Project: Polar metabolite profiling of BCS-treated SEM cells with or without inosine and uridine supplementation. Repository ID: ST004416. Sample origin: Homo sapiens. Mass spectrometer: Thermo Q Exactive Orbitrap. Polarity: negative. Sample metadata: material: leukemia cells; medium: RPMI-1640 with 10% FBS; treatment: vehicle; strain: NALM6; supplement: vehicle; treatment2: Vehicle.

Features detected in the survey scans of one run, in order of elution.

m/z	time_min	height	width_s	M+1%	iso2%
128.981	9.20	2.6e5	15	-	-
381.032	9.20	1.7e5	6	-	-
253.050	9.22	6.2e5	13	-	-
87.006	9.22	5.4e5	10	-	-
479.085	9.22	4.6e5	23	-	-
113.007	9.22	1.6e5	28	-	-
191.092	9.24	3.7e5	17	-	-
194.028	9.24	1.8e5	17	-	-
191.012	9.25	1.0e6	13	-	-
617.032	9.25	9.7e5	18	-	-
152.982	9.25	9.5e5	30	-	-
231.051	9.25	5.8e5	12	-	-
559.097	9.25	4.2e5	25	-	-
409.014	9.25	3.1e5	15	-	-
213.002	9.25	2.9e5	21	-	-
216.020	9.25	2.7e5	22	-	-
167.046	9.25	2.1e5	22	-	-
442.053	9.25	2.1e5	16	-	-
288.987	9.25	1.7e5	6	-	-
119.036	9.27	1.7e6	64	-	-
217.016	9.27	9.3e5	28	-	-
147.037	9.27	7.9e5	20	-	-
147.026	9.27	5.9e5	9	-	-
291.083	9.27	5.6e5	15	-	-
86.001	9.27	3.2e5	12	-	-
755.079	9.27	3.0e5	15	-	-
147.021	9.27	3.0e5	25	-	-
129.059	9.27	2.7e5	18	-	-
487.020	9.27	2.5e5	20	-	-
297.153	9.27	2.1e5	28	-	-
343.078	9.27	1.6e5	18	-	-
137.037	9.27	1.5e5	8	-	-
100.988	9.27	1.2e5	7	-	-
423.039	9.29	1.2e6	17	-	-
599.019	9.29	8.1e5	13	-	-
343.029	9.29	4.6e5	20	-	-
281.028	9.29	3.9e5	22	-	-
361.039	9.29	3.5e5	24	-	-
557.080	9.29	3.4e5	28	-	-
251.018	9.29	2.2e5	22	-	-
294.993	9.29	2.1e5	35	-	-
539.001	9.29	2.1e5	20	-	-
505.032	9.29	2.0e5	21	-	-
521.992	9.29	1.8e5	9	-	-
118.024	9.29	1.7e5	32	-	-
153.021	9.29	1.5e5	7	-	-
443.014	9.31	1.5e6	20	20	-
131.000	9.31	1.4e6	23	-	-
110.026	9.31	1.1e6	151	-	-
502.980	9.31	6.1e5	18	-	-
423.058	9.31	5.7e5	21	-	-
175.019	9.31	5.0e5	10	-	-
586.993	9.31	4.6e5	24	-	-
208.047	9.31	3.7e5	25	-	-
619.083	9.31	2.8e5	21	-	-
244.059	9.31	1.3e5	10	-	-
441.050	9.33	9.9e5	18	-	-
73.029	9.33	8.6e5	24	-	-
635.042	9.33	5.9e5	15	24	-
102.028	9.33	4.5e5	24	-	-
461.024	9.33	3.3e5	14	-	-
299.038	9.33	2.4e5	13	-	-
283.067	9.33	2.3e5	14	-	-
308.981	9.33	1.6e5	8	-	-
191.012	9.35	1.2e6	18	-	-
191.028	9.35	8.4e5	20	-	-
129.016	9.35	7.2e5	22	-	-
342.076	9.35	6.0e5	25	-	-
520.990	9.35	5.6e5	17	-	-
405.029	9.35	5.4e5	20	-	-
601.071	9.35	4.7e5	17	-	-
583.060	9.35	3.7e5	7	-	-
618.035	9.35	2.5e5	17	-	-
410.960	9.35	2.2e5	35	-	-
183.008	9.35	2.0e5	22	-	-
406.993	9.35	2.0e5	10	-	-
421.039	9.35	1.7e5	7	-	-
102.263	9.35	1.6e5	20	-	-
477.069	9.35	1.3e5	8	-	-
263.041	9.37	2.9e5	10	-	-
129.031	9.37	2.1e5	8	-	-
372.003	9.39	4.5e5	23	-	-
193.036	9.39	4.4e5	24	-	-
633.027	9.39	2.8e5	9	-	-
129.060	9.39	2.3e5	12	-	-
442.072	9.39	1.2e5	23	-	-
161.010	9.41	6.9e5	68	-	-
209.020	9.41	6.3e5	21	-	-
421.024	9.41	4.7e5	15	-	-
119.000	9.41	4.0e5	13	-	-
615.016	9.41	3.7e5	13	-	-
439.051	9.41	1.6e5	8	-	-
531.083	9.41	1.5e5	23	-	-
397.043	9.41	1.3e5	20	-	-
129.010	9.41	1.3e5	12	-	-
324.065	9.43	1.7e5	8	-	-
181.027	9.43	1.0e5	21	-	-
399.042	9.45	1.7e6	13	-	-
417.053	9.45	1.4e6	13	18	-
440.998	9.45	1.1e6	10	19	-
233.011	9.45	6.3e5	14	-	-
335.043	9.45	5.0e5	69	-	-
422.988	9.45	4.2e5	10	-	-
504.009	9.45	3.5e5	14	-	-
251.041	9.45	2.4e5	20	-	-
455.085	9.45	2.2e5	13	-	-
351.094	9.45	2.0e5	22	-	-
439.035	9.45	1.8e5	12	-	-
131.017	9.45	1.5e5	9	-	-
415.037	9.47	1.5e6	10	11	-
518.975	9.47	3.4e5	7	-	-
229.012	9.47	2.8e5	21	-	-
152.036	9.47	2.3e5	15	-	-
238.979	9.47	2.0e5	46	-	-
232.015	9.47	1.8e5	6	-	-
353.053	9.47	1.8e5	30	-	-
520.004	9.47	1.4e5	9	-	-
602.987	9.48	2.7e5	19	-	-
459.008	9.48	2.5e5	10	-	-
114.021	9.48	2.2e5	50	-	-
366.068	9.48	2.1e5	16	-	-
304.982	9.48	2.0e5	10	-	-
145.052	9.48	1.6e5	22	-	-
377.072	9.48	1.5e5	28	-	-
438.982	9.48	1.5e5	9	-	-
395.083	9.48	1.4e5	30	-	-
184.026	9.48	1.0e5	12	-	-
189.022	9.50	4.4e5	16	-	-
172.026	9.50	3.6e5	28	-	-
119.000	9.50	3.3e5	7	-	-
493.064	9.50	2.5e5	24	-	-
285.025	9.50	2.2e5	17	-	-
101.005	9.50	1.1e5	10	-	-
116.037	9.52	2.6e5	32	-	-
336.328	9.52	1.7e5	12	-	-
190.952	9.52	1.6e5	7	-	-
128.983	9.52	1.4e5	15	-	-
183.031	9.52	1.4e5	20	-	-
197.997	9.52	1.2e5	17	-	-
133.016	9.54	1.6e6	14	-	-
201.005	9.54	1.5e6	27	-	-
541.085	9.54	3.5e5	19	-	-
437.019	9.54	2.6e5	15	-	-
326.974	9.54	1.8e5	28	-	-
241.036	9.54	1.7e5	10	-	-
137.036	9.54	1.6e5	12	-	-
184.980	9.54	1.6e5	35	-	-
175.036	9.54	1.5e5	10	-	-
467.045	9.54	1.5e5	12	-	-
156.031	9.54	1.2e5	14	-	-
276.987	9.54	1.2e5	24	-	-
189.041	9.54	1.0e5	10	-	-
580.956	9.54	1.0e5	24	-	-
151.005	9.54	9.0e4	12	-	-
307.007	9.56	2.9e5	19	-	-
223.025	9.56	2.0e5	17	-	-
242.013	9.56	1.9e5	39	-	-
297.153	9.56	1.8e5	24	-	-
246.975	9.56	1.6e5	20	-	-
136.005	9.56	1.3e5	30	-	-
291.008	9.56	1.0e5	16	-	-
127.008	9.56	9.3e4	7	-	-
139.024	9.56	9.1e4	12	-	-
294.083	9.58	2.2e5	20	-	-
469.061	9.58	1.3e5	10	-	-
174.966	9.58	1.2e5	27	-	-
211.002	9.58	1.1e5	13	-	-
199.025	9.58	1.1e5	14	-	-
578.960	9.60	5.9e5	36	29	-
288.996	9.60	3.9e5	14	-	-
295.885	9.60	2.5e5	29	-	-
191.014	9.60	2.4e5	9	-	-
175.088	9.60	1.5e5	31	-	-
202.008	9.60	1.2e5	17	-	-
129.060	9.60	1.1e5	8	-	-
278.998	9.60	1.1e5	10	-	-
245.972	9.62	1.1e6	30	-	-
103.004	9.62	9.3e5	20	-	-
88.988	9.62	6.2e5	8	-	-
279.036	9.62	2.6e5	23	-	-
205.000	9.62	2.6e5	49	-	-
492.941	9.62	1.8e5	23	-	-
258.985	9.62	1.7e5	63	-	-
137.037	9.62	1.6e5	12	-	-
233.031	9.62	1.5e5	32	-	-
205.036	9.62	1.2e5	12	-	-
168.014	9.62	1.0e5	23	-	-
276.073	9.62	7.7e4	7	-	-
259.022	9.64	1.0e6	21	-	-
393.981	9.64	1.0e5	12	-	-
203.021	9.64	9.5e4	17	-	-
323.062	9.66	1.5e6	39	-	-
407.083	9.66	3.4e5	28	-	-
364.041	9.66	1.9e5	54	-	-
308.981	9.66	1.7e5	34	-	-
513.090	9.66	1.6e5	21	-	-
244.059	9.66	1.1e5	19	-	-
349.040	9.66	9.0e4	8	-	-
379.965	9.66	7.9e4	12	-	-
337.041	9.68	9.4e5	19	20	-
